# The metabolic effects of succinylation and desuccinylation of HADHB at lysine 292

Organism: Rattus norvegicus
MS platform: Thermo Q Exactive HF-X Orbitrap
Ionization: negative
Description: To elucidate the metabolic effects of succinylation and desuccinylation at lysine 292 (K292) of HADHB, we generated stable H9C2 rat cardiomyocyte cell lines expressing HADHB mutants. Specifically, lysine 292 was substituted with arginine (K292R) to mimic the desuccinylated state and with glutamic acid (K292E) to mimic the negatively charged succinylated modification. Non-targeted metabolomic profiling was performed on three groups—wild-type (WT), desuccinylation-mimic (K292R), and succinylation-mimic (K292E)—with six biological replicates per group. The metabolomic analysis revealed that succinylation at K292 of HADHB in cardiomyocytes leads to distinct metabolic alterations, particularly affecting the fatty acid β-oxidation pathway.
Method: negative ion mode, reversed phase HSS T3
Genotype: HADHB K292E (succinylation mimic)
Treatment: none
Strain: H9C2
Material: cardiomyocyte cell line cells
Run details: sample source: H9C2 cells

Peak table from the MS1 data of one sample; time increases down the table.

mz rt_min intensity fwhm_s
297.047 8.43 4.0e6 5
149.009 8.43 3.0e6 5
315.074 8.43 2.8e6 5
93.000 8.43 2.1e6 5
645.132 8.43 1.5e6 5
647.125 8.43 8.4e5 4
321.280 8.43 5.5e5 8
106.031 8.43 4.7e5 8
124.051 8.44 9.5e5 5
350.304 8.44 9.3e5 5
396.313 8.44 4.8e5 9
373.043 8.45 1.6e6 28
764.529 8.45 4.8e5 8
323.258 8.47 2.2e6 5
379.322 8.47 9.3e5 8
327.289 8.47 4.5e5 5
453.394 8.47 4.2e5 5
351.288 8.48 2.3e6 5
307.299 8.48 1.1e6 5
90.009 8.49 2.6e6 3
341.270 8.49 1.3e6 5
421.368 8.49 1.0e6 6
396.279 8.49 7.1e5 5
396.345 8.49 6.8e5 5
760.528 8.49 5.3e5 5
489.278 8.50 4.6e6 31
427.298 8.50 3.7e6 7
627.558 8.50 2.2e6 3
357.266 8.50 8.4e5 13
495.352 8.50 5.7e5 5
369.336 8.50 5.7e5 8
530.350 8.50 5.7e5 16
309.244 8.50 4.3e5 22
724.529 8.52 1.3e6 8
99.008 8.53 4.5e5 16
790.547 8.54 5.8e5 7
386.292 8.54 4.4e5 8
703.547 8.54 4.4e5 17
297.279 8.56 3.3e6 5
481.267 8.56 1.5e6 5
311.294 8.56 1.2e6 5
384.258 8.56 1.1e6 16
147.084 8.56 1.1e6 5
299.241 8.56 6.7e5 9
250.144 8.56 5.2e5 15
119.034 8.57 5.8e6 3
130.040 8.57 5.0e6 3
133.051 8.57 4.0e6 2
157.051 8.57 3.5e6 2
90.009 8.57 3.4e6 3
172.062 8.57 3.0e6 2
92.024 8.57 2.7e6 3
118.040 8.57 2.7e6 2
84.008 8.57 2.6e6 5
186.077 8.57 2.3e6 2
132.055 8.57 2.3e6 2
171.066 8.57 2.2e6 2
134.035 8.57 2.0e6 2
91.029 8.57 2.0e6 3
87.008 8.57 1.8e6 17
159.067 8.57 1.7e6 2
124.051 8.57 1.6e6 5
104.024 8.57 1.6e6 3
121.051 8.57 1.5e6 10
205.072 8.57 1.5e6 10
93.008 8.57 1.2e6 4
158.046 8.57 1.1e6 8
225.088 8.57 1.1e6 5
163.061 8.57 1.1e6 8
108.019 8.57 1.1e6 10
122.035 8.57 1.1e6 10
184.062 8.57 1.0e6 6
141.016 8.57 9.9e5 18
325.311 8.57 9.5e5 6
143.035 8.57 9.1e5 5
115.039 8.57 8.6e5 11
135.030 8.57 8.5e5 8
105.044 8.57 8.3e5 8
188.093 8.57 7.7e5 5
211.073 8.57 7.3e5 5
144.056 8.57 7.3e5 5
169.051 8.57 7.2e5 12
173.046 8.57 7.1e5 11
233.153 8.57 6.9e5 6
212.094 8.57 6.7e5 5
161.083 8.57 6.7e5 13
155.035 8.57 6.4e5 8
161.045 8.57 6.2e5 4
185.082 8.57 6.1e5 11
146.071 8.57 6.0e5 5
136.050 8.57 5.9e5 10
171.102 8.57 5.7e5 11
94.004 8.57 5.5e5 3
120.019 8.57 5.5e5 2
182.046 8.57 5.5e5 4
112.051 8.57 5.0e5 8
199.073 8.57 4.6e5 4
89.023 8.58 5.5e6 16
120.056 8.58 2.8e6 4
147.067 8.58 2.2e6 8
257.193 8.58 5.6e5 3
167.037 8.58 5.1e5 7
367.321 8.61 1.1e6 5
329.268 8.61 1.1e6 9
423.382 8.62 6.8e5 8
328.230 8.62 5.6e5 8
146.996 8.62 5.6e5 8
283.111 8.62 5.2e5 31
357.302 8.62 4.7e5 8
135.894 8.62 4.5e5 11
134.894 8.63 3.8e6 9
774.536 8.63 2.9e6 11
343.285 8.63 2.2e6 7
446.376 8.63 2.0e6 5
465.304 8.63 8.7e5 7
588.464 8.63 4.9e5 8
397.331 8.63 4.5e5 8
764.519 8.63 4.3e5 7
383.189 8.64 2.3e6 4
771.523 8.64 1.7e6 17
495.351 8.64 1.5e6 5
136.891 8.64 1.2e6 10
418.298 8.64 9.0e5 16
301.015 8.64 8.2e5 10
790.536 8.64 7.5e5 8
395.290 8.64 5.1e5 8
843.513 8.64 4.4e5 8
463.280 8.64 4.3e5 8
284.252 8.66 1.8e6 7
444.313 8.66 1.0e6 17
529.392 8.66 1.0e6 8
200.093 8.66 7.8e5 13
174.077 8.66 7.0e5 11
183.066 8.66 6.7e5 13
574.452 8.66 5.9e5 10
187.061 8.66 5.7e5 10
460.310 8.66 5.6e5 8
721.139 8.66 5.5e5 3
327.290 8.66 4.9e5 7
144.990 8.66 4.6e5 24
368.281 8.66 4.5e5 8
377.281 8.67 2.2e6 4
625.578 8.67 1.6e6 3
379.278 8.67 7.1e5 3
284.518 8.67 6.9e5 5
557.421 8.67 6.2e5 8
719.147 8.67 6.1e5 5
103.002 8.67 4.4e5 5
297.242 8.68 2.5e6 14
371.064 8.68 1.1e6 13
357.012 8.68 4.5e5 12
83.024 8.69 5.2e6 4
107.024 8.69 1.3e6 7
135.030 8.69 1.3e6 3
158.046 8.69 1.1e6 8
593.547 8.69 8.2e5 3
225.007 8.69 7.1e5 22
94.004 8.69 5.4e5 5
421.368 8.71 3.7e6 6
87.008 8.71 2.0e6 5
299.025 8.71 1.6e6 26
326.252 8.71 1.3e6 5
447.063 8.71 7.5e5 24
370.240 8.71 6.2e5 5
659.039 8.71 4.3e5 5
574.497 8.72 4.1e6 6
182.988 8.72 2.0e6 7
369.336 8.72 7.1e5 5
374.043 8.72 4.5e5 4
314.251 8.73 4.8e6 4
367.357 8.73 2.8e6 7
297.278 8.73 2.1e6 5
576.495 8.73 1.6e6 8
311.295 8.73 1.3e6 5
481.264 8.73 4.4e5 5
701.527 8.75 5.5e6 5
819.514 8.75 5.5e6 3
716.526 8.75 5.3e6 5
132.866 8.75 5.2e6 9
112.936 8.75 5.1e6 2
795.509 8.75 5.1e6 4
287.993 8.75 4.9e6 4
775.541 8.75 4.6e6 5
745.500 8.75 4.6e6 3
771.513 8.75 4.5e6 3
134.864 8.75 4.5e6 10
767.547 8.75 4.1e6 8
127.000 8.75 4.1e6 3
726.544 8.75 3.5e6 5
744.554 8.75 3.2e6 7
719.488 8.75 3.2e6 4
760.521 8.75 2.8e6 5
94.980 8.75 2.8e6 4
703.550 8.75 2.5e6 2
736.529 8.75 2.5e6 7
821.532 8.75 2.3e6 5
797.528 8.75 2.2e6 2
796.524 8.75 2.2e6 3
379.320 8.75 2.1e6 8
738.515 8.75 1.8e6 6
136.862 8.75 1.7e6 9
401.327 8.75 1.5e6 2
83.170 8.75 1.1e6 6
225.024 8.75 1.1e6 7
734.513 8.75 1.0e6 4
80.279 8.75 9.1e5 5
155.033 8.75 7.5e5 7
194.988 8.75 6.6e5 5
316.977 8.76 4.7e6 3
500.276 8.76 4.0e6 5
283.028 8.76 3.7e6 2
317.977 8.76 3.1e6 2
436.284 8.76 2.6e6 6
398.981 8.76 2.5e6 2
457.226 8.76 2.5e6 3
313.982 8.76 1.8e6 2
390.267 8.76 1.7e6 4
462.297 8.76 1.4e6 4
102.019 8.76 1.1e6 9
220.995 8.76 8.3e5 4
388.252 8.76 6.6e5 8
472.346 8.76 6.4e5 3
524.300 8.77 5.6e6 6
410.934 8.77 5.5e6 2
408.938 8.77 5.2e6 2
311.167 8.77 4.7e6 4
459.227 8.77 4.4e6 3
78.958 8.77 4.1e6 3
230.979 8.77 4.0e6 4
339.198 8.77 4.0e6 4
291.988 8.77 3.8e6 4
269.249 8.77 3.5e6 16
412.931 8.77 2.9e6 3
700.533 8.77 2.4e6 5
243.061 8.77 1.8e6 14
211.928 8.77 1.6e6 4
279.232 8.77 1.5e6 14
478.294 8.77 1.5e6 6
390.964 8.77 1.4e6 4
496.269 8.77 1.3e6 4
392.963 8.77 1.3e6 2
156.912 8.77 1.2e6 3
293.178 8.77 1.1e6 5
297.153 8.77 9.7e5 5
438.297 8.77 8.5e5 8
852.607 8.77 6.3e5 4
832.614 8.77 6.0e5 5
787.597 8.77 5.9e5 4
582.375 8.78 5.0e6 6
766.542 8.78 3.6e6 8
249.978 8.78 2.9e6 6
868.611 8.78 2.9e6 7
817.576 8.78 2.8e6 5
840.577 8.78 2.6e6 5
417.322 8.78 2.5e6 8
687.546 8.78 2.4e6 7
842.594 8.78 2.1e6 6
522.285 8.78 2.1e6 6
843.593 8.78 2.1e6 5
788.534 8.78 1.8e6 4
240.969 8.78 1.5e6 8
544.265 8.78 1.4e6 7
762.515 8.78 1.4e6 5
461.368 8.78 1.2e6 6
146.045 8.78 1.2e6 12
508.342 8.78 1.2e6 4
717.525 8.78 1.1e6 7
207.933 8.78 1.1e6 4
568.265 8.78 7.2e5 9
84.620 8.78 7.0e5 7
295.228 8.78 7.0e5 15
461.682 8.78 6.5e5 8
271.228 8.78 6.1e5 7
792.570 8.80 4.7e6 5
846.626 8.80 2.8e6 4
164.071 8.80 2.5e6 21
789.606 8.80 2.1e6 5
804.581 8.80 2.1e6 5
867.595 8.80 1.2e6 3
870.619 8.80 1.1e6 5
570.285 8.80 8.5e5 5
485.683 8.80 5.9e5 4
389.289 8.81 1.8e6 13
737.537 8.81 1.6e6 10
151.025 8.81 1.2e6 15
799.536 8.81 8.0e5 10
554.347 8.81 6.5e5 6
303.232 8.81 5.4e5 12
128.028 8.81 4.7e5 20
160.061 8.81 4.3e5 11
183.004 8.82 2.4e6 34
88.003 8.82 1.3e6 20
194.877 8.82 9.5e5 5
242.965 8.82 9.2e5 5
218.921 8.82 7.7e5 5
184.061 8.82 5.1e5 10
220.920 8.82 4.6e5 5
184.885 8.83 3.8e6 28
118.050 8.83 2.9e6 48
522.280 8.83 1.3e6 5
188.881 8.83 7.0e5 5
192.880 8.83 6.5e5 8
255.219 8.83 6.3e5 6
196.875 8.83 5.8e5 4
104.034 8.84 9.3e5 13
738.536 8.84 5.6e5 8
172.830 8.86 7.7e5 7
168.835 8.86 7.3e5 8
174.828 8.86 6.7e5 8
253.092 8.86 6.5e5 13
132.029 8.86 5.4e5 13
162.838 8.87 5.6e6 35
192.958 8.87 1.3e6 10
170.833 8.87 1.1e6 7
294.981 8.87 6.4e5 16
794.548 8.87 6.3e5 4
160.841 8.88 5.5e6 42
379.314 8.88 8.2e5 18
257.819 8.88 8.0e5 5
323.027 8.88 7.9e5 23
137.986 8.88 6.5e5 10
392.120 8.88 6.3e5 27
179.840 8.88 5.3e5 13
89.020 8.88 4.4e5 8
197.807 8.90 3.6e6 6
346.054 8.90 1.6e6 22
199.804 8.90 1.4e6 7
179.909 8.90 1.2e6 6
136.891 8.90 8.5e5 6
156.924 8.90 7.9e5 25
141.935 8.90 7.5e5 6
199.962 8.90 6.4e5 4
243.899 8.90 5.6e5 9
115.920 8.90 5.4e5 10
177.912 8.91 3.2e6 6
134.894 8.91 2.8e6 6
195.810 8.91 2.6e6 5
273.474 8.91 2.0e6 20
202.956 8.91 1.2e6 5
255.822 8.91 9.7e5 5
153.868 8.91 8.5e5 5
219.855 8.91 8.1e5 10
203.885 8.91 7.1e5 14
506.917 8.91 5.9e5 22
177.844 8.91 4.3e5 19
118.926 8.92 5.1e6 22
146.965 8.92 4.9e6 12
99.925 8.92 3.5e6 8
282.966 8.92 2.9e6 23
196.894 8.92 2.8e6 31
523.943 8.92 9.1e5 25
119.946 8.92 9.0e5 12
156.943 8.92 7.7e5 6
198.931 8.92 7.7e5 11
181.946 8.92 7.6e5 11
155.865 8.92 6.7e5 4
627.920 8.92 5.6e5 29
131.915 8.92 4.5e5 7
216.853 8.93 1.2e6 7
529.943 8.93 1.1e6 8
332.899 8.93 1.1e6 24
221.852 8.93 7.9e5 10
274.472 8.93 6.5e5 17
549.953 8.93 6.2e5 24
161.912 8.93 6.2e5 5
100.925 8.93 4.9e5 6
78.961 8.93 4.4e5 13
159.964 8.93 4.4e5 25
294.480 8.95 3.2e6 17
174.886 8.95 7.8e5 8
529.946 8.96 1.4e6 11
260.973 8.96 5.1e5 40
611.948 8.97 5.5e5 19
396.980 8.97 5.1e5 14
140.994 8.98 1.7e6 47
548.957 8.98 1.2e6 20
225.933 8.98 7.5e5 28
301.944 8.99 8.1e5 18
96.976 8.99 7.6e5 11
262.959 8.99 7.3e5 13
165.018 8.99 6.9e5 17
236.887 8.99 5.5e5 19
186.882 9.01 2.3e6 31
164.835 9.01 1.7e6 36
96.962 9.01 6.9e5 16
261.961 9.02 2.0e6 23
313.457 9.02 1.1e6 19
211.905 9.02 1.0e6 12
206.935 9.02 7.4e5 27
563.949 9.02 6.1e5 13
161.875 9.02 5.0e5 31
258.987 9.02 4.7e5 10
194.955 9.02 4.3e5 31
189.857 9.03 2.0e6 19
200.954 9.03 5.2e5 31
316.978 9.03 4.8e5 21
330.445 9.03 4.7e5 8
524.929 9.05 2.1e6 31
270.931 9.06 1.7e6 38
235.949 9.06 1.2e6 16
